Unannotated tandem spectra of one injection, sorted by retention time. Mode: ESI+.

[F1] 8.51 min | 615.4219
pic 151.117 / 2; pic 152.070 / 2; pic 189.128 / 2; pic 285.153 / 3; pic 353.204 / 3; pic 418.890 / 3; pic 596.463 / 3; pic 601.832 / 2; pic 613.421 / 5; pic 615.424 / 100

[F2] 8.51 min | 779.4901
pic 243.088 / 4; pic 255.162 / 6; pic 307.222 / 5; pic 313.274 / 5; pic 469.277 / 13; pic 551.288 / 6; pic 775.467 / 4; pic 776.471 / 5; pic 777.479 / 9; pic 779.493 / 100

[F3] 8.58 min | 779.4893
pic 453.212 / 3; pic 469.273 / 12; pic 484.229 / 4; pic 551.287 / 3; pic 681.410 / 3; pic 775.461 / 3; pic 776.471 / 3; pic 777.474 / 8; pic 777.559 / 3; pic 779.491 / 100

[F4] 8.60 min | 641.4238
pic 285.244 / 19; pic 451.208 / 16; pic 452.212 / 16; pic 493.267 / 28; pic 521.250 / 18; pic 538.256 / 18; pic 539.255 / 23; pic 547.231 / 15; pic 565.245 / 29; pic 639.280 / 100

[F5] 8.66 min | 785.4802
pic 281.192 / 18; pic 307.223 / 49; pic 605.420 / 52; pic 606.418 / 18; pic 607.426 / 20; pic 623.426 / 43; pic 624.428 / 19; pic 767.473 / 17; pic 783.460 / 24; pic 785.483 / 100

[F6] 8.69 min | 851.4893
pic 201.036 / 14; pic 226.952 / 16; pic 517.275 / 19; pic 518.259 / 17; pic 723.412 / 26; pic 724.406 / 16; pic 805.450 / 76; pic 806.470 / 31; pic 833.481 / 15; pic 851.491 / 100

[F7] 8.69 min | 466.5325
pic 160.086 / 6; pic 198.224 / 6; pic 243.301 / 6; pic 344.667 / 7; pic 412.219 / 5; pic 426.094 / 7; pic 429.890 / 7; pic 451.270 / 6; pic 464.408 / 11; pic 466.536 / 100

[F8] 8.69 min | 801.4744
pic 314.271 / 15; pic 397.143 / 15; pic 423.200 / 16; pic 491.266 / 16; pic 549.255 / 16; pic 563.272 / 14; pic 675.378 / 39; pic 713.383 / 14; pic 714.395 / 18; pic 801.478 / 100

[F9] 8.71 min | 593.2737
pic 411.360 / 4; pic 447.216 / 5; pic 460.229 / 4; pic 461.235 / 6; pic 533.254 / 13; pic 534.260 / 5; pic 589.472 / 3; pic 590.435 / 3; pic 591.428 / 4; pic 593.275 / 100

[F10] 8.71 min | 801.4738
pic 243.075 / 13; pic 491.258 / 26; pic 563.283 / 11; pic 631.342 / 12; pic 672.379 / 15; pic 713.384 / 45; pic 714.390 / 17; pic 715.399 / 12; pic 799.461 / 12; pic 801.474 / 100

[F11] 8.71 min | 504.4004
pic 189.169 / 6; pic 242.129 / 5; pic 296.105 / 4; pic 333.046 / 4; pic 385.268 / 5; pic 443.201 / 5; pic 451.866 / 6; pic 479.175 / 5; pic 501.342 / 7; pic 504.401 / 100

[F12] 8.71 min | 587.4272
pic 289.183 / 5; pic 427.339 / 4; pic 469.396 / 5; pic 538.273 / 6; pic 559.220 / 5; pic 584.412 / 5; pic 584.882 / 6; pic 585.409 / 5; pic 585.464 / 9; pic 587.427 / 100

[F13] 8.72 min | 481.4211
pic 107.071 / 5; pic 208.205 / 21; pic 209.207 / 7; pic 296.938 / 5; pic 327.184 / 5; pic 402.370 / 7; pic 424.230 / 6; pic 446.395 / 5; pic 464.411 / 18; pic 481.424 / 100

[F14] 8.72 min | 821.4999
pic 185.040 / 16; pic 347.188 / 21; pic 383.131 / 20; pic 427.148 / 17; pic 441.167 / 17; pic 455.189 / 18; pic 659.338 / 20; pic 685.354 / 100; pic 686.354 / 27; pic 821.497 / 66

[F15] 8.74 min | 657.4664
pic 198.133 / 11; pic 245.198 / 11; pic 307.227 / 32; pic 370.128 / 11; pic 424.844 / 11; pic 533.935 / 12; pic 539.420 / 37; pic 540.426 / 14; pic 641.490 / 12; pic 657.464 / 100

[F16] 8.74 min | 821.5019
pic 301.087 / 17; pic 329.115 / 17; pic 383.126 / 29; pic 491.257 / 31; pic 543.296 / 16; pic 685.352 / 100; pic 686.353 / 30; pic 807.463 / 26; pic 819.470 / 17; pic 821.496 / 57

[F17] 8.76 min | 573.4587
pic 133.068 / 2; pic 267.246 / 1; pic 285.241 / 2; pic 349.236 / 2; pic 395.368 / 2; pic 558.423 / 1; pic 570.859 / 1; pic 571.299 / 2; pic 571.400 / 2; pic 573.459 / 100

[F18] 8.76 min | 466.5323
pic 136.114 / 6; pic 152.060 / 6; pic 242.287 / 8; pic 259.097 / 6; pic 409.343 / 6; pic 427.360 / 6; pic 428.364 / 7; pic 446.361 / 6; pic 460.252 / 6; pic 466.534 / 100

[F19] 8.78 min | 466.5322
pic 97.103 / 8; pic 174.074 / 7; pic 289.160 / 8; pic 382.360 / 7; pic 400.373 / 7; pic 425.244 / 9; pic 427.356 / 14; pic 428.365 / 7; pic 446.367 / 8; pic 466.533 / 100

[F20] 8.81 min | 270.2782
pic 129.072 / 6; pic 135.004 / 8; pic 155.005 / 6; pic 155.082 / 8; pic 184.882 / 7; pic 190.087 / 6; pic 200.198 / 6; pic 218.142 / 8; pic 248.157 / 8; pic 270.279 / 100

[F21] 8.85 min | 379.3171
pic 161.130 / 7; pic 232.128 / 10; pic 251.099 / 8; pic 301.217 / 9; pic 313.163 / 8; pic 313.201 / 19; pic 332.214 / 12; pic 333.241 / 7; pic 377.266 / 9; pic 379.318 / 100

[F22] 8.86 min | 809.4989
pic 333.240 / 14; pic 335.187 / 12; pic 491.271 / 9; pic 497.300 / 11; pic 553.267 / 14; pic 805.518 / 9; pic 806.507 / 20; pic 807.459 / 15; pic 807.511 / 8; pic 809.499 / 100

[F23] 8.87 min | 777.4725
pic 195.117 / 6; pic 243.091 / 8; pic 331.184 / 8; pic 469.276 / 39; pic 523.245 / 6; pic 549.257 / 7; pic 607.336 / 7; pic 717.414 / 7; pic 775.472 / 8; pic 777.474 / 100

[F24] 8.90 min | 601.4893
pic 197.143 / 2; pic 226.136 / 2; pic 349.227 / 3; pic 398.903 / 2; pic 460.291 / 4; pic 557.299 / 2; pic 568.332 / 2; pic 599.417 / 2; pic 599.870 / 3; pic 601.492 / 100

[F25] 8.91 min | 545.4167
pic 169.104 / 6; pic 257.191 / 6; pic 262.114 / 6; pic 277.183 / 6; pic 391.320 / 6; pic 397.315 / 6; pic 412.300 / 6; pic 526.498 / 7; pic 543.382 / 7; pic 545.416 / 100

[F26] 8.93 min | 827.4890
pic 301.089 / 14; pic 395.165 / 17; pic 493.277 / 18; pic 661.378 / 17; pic 700.421 / 15; pic 725.391 / 15; pic 741.415 / 22; pic 781.450 / 20; pic 782.465 / 21; pic 827.491 / 100

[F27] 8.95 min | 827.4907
pic 313.276 / 7; pic 565.293 / 8; pic 700.410 / 8; pic 725.389 / 11; pic 781.458 / 17; pic 809.476 / 8; pic 810.472 / 7; pic 824.509 / 8; pic 825.474 / 18; pic 827.490 / 100

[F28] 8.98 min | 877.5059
pic 315.106 / 21; pic 543.294 / 60; pic 629.321 / 15; pic 669.346 / 15; pic 749.424 / 40; pic 790.470 / 20; pic 831.465 / 39; pic 832.466 / 18; pic 833.463 / 20; pic 877.509 / 100

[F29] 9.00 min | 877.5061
pic 315.107 / 9; pic 489.244 / 10; pic 543.290 / 23; pic 544.295 / 9; pic 749.424 / 32; pic 750.424 / 12; pic 831.465 / 58; pic 832.469 / 17; pic 833.471 / 11; pic 877.510 / 100

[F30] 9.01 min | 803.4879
pic 301.090 / 22; pic 491.257 / 31; pic 507.220 / 16; pic 520.310 / 14; pic 563.282 / 13; pic 633.327 / 54; pic 634.332 / 22; pic 715.405 / 24; pic 801.476 / 100; pic 803.488 / 55

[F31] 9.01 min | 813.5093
pic 333.239 / 5; pic 493.281 / 6; pic 509.280 / 5; pic 519.295 / 15; pic 535.292 / 12; pic 536.286 / 5; pic 552.290 / 4; pic 682.288 / 5; pic 811.500 / 7; pic 813.510 / 100

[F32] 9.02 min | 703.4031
pic 159.115 / 10; pic 176.083 / 10; pic 184.073 / 10; pic 226.825 / 9; pic 275.129 / 11; pic 313.281 / 11; pic 413.355 / 13; pic 430.903 / 10; pic 455.308 / 10; pic 703.403 / 100

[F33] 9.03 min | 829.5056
pic 519.289 / 21; pic 523.247 / 10; pic 549.269 / 14; pic 578.310 / 9; pic 591.314 / 24; pic 662.401 / 11; pic 699.377 / 11; pic 811.484 / 11; pic 827.491 / 19; pic 829.508 / 100

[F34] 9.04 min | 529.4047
pic 97.107 / 4; pic 243.115 / 4; pic 253.128 / 4; pic 291.156 / 5; pic 322.881 / 4; pic 337.137 / 4; pic 347.314 / 4; pic 434.279 / 4; pic 461.204 / 4; pic 529.406 / 100

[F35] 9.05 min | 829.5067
pic 301.084 / 4; pic 373.108 / 3; pic 519.291 / 10; pic 591.314 / 5; pic 619.339 / 4; pic 702.427 / 6; pic 783.460 / 3; pic 811.496 / 6; pic 827.489 / 9; pic 829.507 / 100

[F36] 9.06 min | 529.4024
pic 141.069 / 5; pic 158.967 / 5; pic 165.162 / 5; pic 275.231 / 6; pic 280.133 / 5; pic 294.313 / 5; pic 426.981 / 5; pic 489.323 / 6; pic 526.826 / 7; pic 529.407 / 100

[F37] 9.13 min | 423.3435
pic 98.977 / 6; pic 213.068 / 6; pic 280.316 / 6; pic 288.919 / 9; pic 314.189 / 7; pic 376.696 / 7; pic 394.720 / 10; pic 417.724 / 6; pic 420.801 / 6; pic 423.342 / 100

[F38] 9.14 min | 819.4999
pic 105.069 / 11; pic 226.948 / 15; pic 337.275 / 15; pic 392.277 / 12; pic 423.341 / 100; pic 424.358 / 11; pic 521.311 / 13; pic 659.471 / 13; pic 801.489 / 12; pic 815.517 / 18

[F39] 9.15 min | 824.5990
pic 392.279 / 2; pic 423.342 / 18; pic 424.345 / 4; pic 519.288 / 3; pic 659.337 / 3; pic 703.403 / 10; pic 743.434 / 3; pic 783.462 / 3; pic 821.504 / 3; pic 824.601 / 100

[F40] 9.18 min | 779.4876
pic 285.242 / 13; pic 301.090 / 13; pic 343.135 / 11; pic 415.159 / 13; pic 469.275 / 30; pic 541.303 / 9; pic 761.483 / 12; pic 762.472 / 8; pic 777.473 / 11; pic 779.489 / 100

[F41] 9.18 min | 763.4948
pic 317.205 / 4; pic 469.276 / 20; pic 470.277 / 6; pic 535.285 / 8; pic 583.425 / 6; pic 586.456 / 4; pic 602.441 / 4; pic 647.172 / 9; pic 761.477 / 6; pic 763.496 / 100

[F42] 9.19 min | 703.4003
pic 147.080 / 7; pic 149.063 / 8; pic 158.962 / 7; pic 226.947 / 14; pic 309.332 / 7; pic 430.910 / 13; pic 468.305 / 7; pic 509.605 / 10; pic 699.979 / 8; pic 703.402 / 100

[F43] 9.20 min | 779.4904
pic 301.087 / 9; pic 373.109 / 5; pic 385.180 / 6; pic 469.275 / 9; pic 541.295 / 8; pic 612.380 / 7; pic 644.370 / 6; pic 761.477 / 10; pic 762.483 / 7; pic 779.489 / 100

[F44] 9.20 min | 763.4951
pic 211.202 / 2; pic 285.242 / 2; pic 317.208 / 4; pic 469.274 / 21; pic 470.276 / 4; pic 471.282 / 3; pic 535.288 / 8; pic 647.156 / 3; pic 759.456 / 3; pic 763.495 / 100

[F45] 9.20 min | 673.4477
pic 163.860 / 2; pic 229.060 / 2; pic 252.185 / 2; pic 335.132 / 3; pic 527.375 / 3; pic 595.392 / 2; pic 613.492 / 2; pic 670.502 / 2; pic 670.958 / 2; pic 673.447 / 100

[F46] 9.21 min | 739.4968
pic 229.143 / 66; pic 285.240 / 100; pic 286.242 / 24; pic 439.340 / 64; pic 479.371 / 31; pic 480.370 / 23; pic 559.430 / 47; pic 561.435 / 22; pic 577.446 / 30; pic 739.493 / 28

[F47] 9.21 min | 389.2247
pic 107.087 / 11; pic 303.174 / 10; pic 331.161 / 12; pic 349.171 / 28; pic 350.160 / 11; pic 381.229 / 29; pic 381.729 / 21; pic 382.237 / 14; pic 382.732 / 10; pic 389.222 / 100

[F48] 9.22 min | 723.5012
pic 259.203 / 12; pic 285.243 / 27; pic 286.240 / 8; pic 333.239 / 10; pic 559.434 / 10; pic 561.450 / 100; pic 562.452 / 49; pic 687.480 / 8; pic 721.487 / 12; pic 723.492 / 8

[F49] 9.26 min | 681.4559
pic 217.158 / 18; pic 285.239 / 100; pic 286.243 / 32; pic 309.207 / 14; pic 453.245 / 21; pic 519.401 / 56; pic 520.403 / 35; pic 645.435 / 16; pic 663.444 / 32; pic 681.447 / 23

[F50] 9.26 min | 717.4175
pic 163.109 / 12; pic 276.205 / 16; pic 285.240 / 25; pic 439.328 / 13; pic 559.434 / 31; pic 597.464 / 44; pic 598.466 / 22; pic 633.153 / 25; pic 703.486 / 12; pic 717.417 / 100

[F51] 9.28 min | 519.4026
pic 105.072 / 24; pic 121.066 / 20; pic 193.192 / 22; pic 283.220 / 18; pic 285.244 / 55; pic 291.192 / 25; pic 293.210 / 20; pic 476.043 / 18; pic 503.410 / 21; pic 519.403 / 100

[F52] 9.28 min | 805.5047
pic 337.172 / 8; pic 497.310 / 20; pic 533.279 / 9; pic 552.285 / 8; pic 593.344 / 9; pic 717.415 / 9; pic 757.465 / 7; pic 801.462 / 9; pic 803.490 / 35; pic 805.507 / 100

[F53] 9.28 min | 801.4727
pic 497.304 / 100; pic 509.270 / 76; pic 521.314 / 46; pic 551.285 / 53; pic 573.260 / 33; pic 633.324 / 36; pic 634.332 / 42; pic 715.402 / 74; pic 717.400 / 50; pic 801.475 / 76

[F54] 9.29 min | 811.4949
pic 181.102 / 9; pic 315.198 / 10; pic 488.302 / 9; pic 497.308 / 12; pic 519.294 / 17; pic 533.271 / 14; pic 808.538 / 14; pic 809.493 / 9; pic 809.517 / 12; pic 811.496 / 100

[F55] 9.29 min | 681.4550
pic 135.082 / 20; pic 173.043 / 22; pic 262.172 / 16; pic 285.242 / 100; pic 286.245 / 21; pic 309.205 / 16; pic 519.409 / 51; pic 520.403 / 39; pic 663.447 / 37; pic 679.501 / 19

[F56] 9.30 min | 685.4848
pic 229.063 / 2; pic 285.243 / 4; pic 286.242 / 2; pic 356.245 / 2; pic 453.256 / 2; pic 454.250 / 2; pic 519.410 / 2; pic 520.414 / 2; pic 579.418 / 2; pic 685.490 / 100

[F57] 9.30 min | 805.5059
pic 315.111 / 6; pic 331.194 / 7; pic 497.309 / 7; pic 549.277 / 7; pic 703.402 / 6; pic 715.407 / 10; pic 717.420 / 7; pic 802.487 / 6; pic 803.495 / 22; pic 805.511 / 100

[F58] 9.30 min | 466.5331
pic 145.101 / 3; pic 242.285 / 3; pic 253.110 / 3; pic 367.154 / 3; pic 388.198 / 3; pic 397.393 / 3; pic 411.244 / 3; pic 461.802 / 4; pic 463.874 / 3; pic 466.535 / 100

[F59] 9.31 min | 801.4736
pic 172.118 / 43; pic 259.081 / 48; pic 497.315 / 76; pic 498.313 / 41; pic 519.289 / 43; pic 551.286 / 41; pic 633.329 / 71; pic 687.416 / 45; pic 703.411 / 57; pic 715.404 / 100

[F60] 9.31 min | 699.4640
pic 217.157 / 4; pic 229.069 / 4; pic 365.174 / 4; pic 441.332 / 4; pic 520.422 / 4; pic 539.491 / 4; pic 540.462 / 7; pic 639.445 / 9; pic 685.341 / 5; pic 699.469 / 100

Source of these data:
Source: Cyanobacteria
Acquired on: maXis
Preparation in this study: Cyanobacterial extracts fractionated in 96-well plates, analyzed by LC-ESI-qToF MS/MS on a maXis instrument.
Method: LC-ESI-qToF MS/MS, maXis
Title: Cyanobacteria
